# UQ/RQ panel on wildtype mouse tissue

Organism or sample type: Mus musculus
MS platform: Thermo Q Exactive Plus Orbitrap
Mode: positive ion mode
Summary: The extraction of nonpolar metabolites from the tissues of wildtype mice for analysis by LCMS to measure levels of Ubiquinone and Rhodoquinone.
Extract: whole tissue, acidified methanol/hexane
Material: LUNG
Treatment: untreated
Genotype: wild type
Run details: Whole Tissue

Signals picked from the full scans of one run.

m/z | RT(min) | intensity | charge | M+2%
704.517 | 0.81 | 3.6e4 | - | -
810.615 | 0.81 | 2.7e4 | - | -
779.578 | 0.82 | 2.8e4 | - | -
705.596 | 0.83 | 2.6e4 | - | -
755.552 | 0.83 | 1.5e4 | - | -
889.572 | 0.84 | 4.1e4 | 1 | -
787.599 | 0.84 | 2.9e4 | - | -
819.587 | 0.85 | 2.2e4 | - | -
758.223 | 0.85 | 2.0e4 | - | -
601.520 | 0.85 | 1.7e4 | - | -
867.567 | 0.85 | 1.6e4 | - | -
802.582 | 0.85 | 1.5e4 | 1 | -
861.501 | 0.86 | 3.3e4 | 1 | -
823.542 | 0.86 | 2.8e4 | 1 | -
856.504 | 0.86 | 2.2e4 | - | -
898.584 | 0.86 | 2.6e4 | - | -
845.521 | 0.86 | 3.6e4 | - | -
846.496 | 0.86 | 1.9e4 | - | -
856.512 | 0.87 | 2.6e4 | - | -
808.508 | 0.87 | 2.2e4 | - | -
876.511 | 0.87 | 1.6e4 | - | -
817.461 | 0.88 | 4.0e4 | - | -
692.525 | 0.88 | 4.0e4 | 1 | -
886.584 | 0.88 | 1.5e4 | - | -
763.547 | 0.89 | 3.9e4 | - | -
625.519 | 0.89 | 2.3e4 | - | -
609.525 | 0.89 | 1.7e4 | - | -
752.234 | 0.89 | 1.6e4 | - | -
736.496 | 0.90 | 4.0e4 | 1 | -
758.461 | 0.90 | 3.0e4 | - | -
835.622 | 0.90 | 2.5e4 | - | -
858.523 | 0.91 | 1.6e4 | - | -
704.588 | 0.91 | 3.0e4 | - | -
708.284 | 0.91 | 1.8e4 | - | -
773.528 | 0.92 | 1.9e4 | - | -
802.574 | 0.92 | 1.7e4 | - | -
708.233 | 0.92 | 2.7e4 | - | -
708.747 | 0.92 | 2.6e4 | - | -
708.696 | 0.92 | 2.0e4 | - | -
810.599 | 0.92 | 1.7e4 | - | -
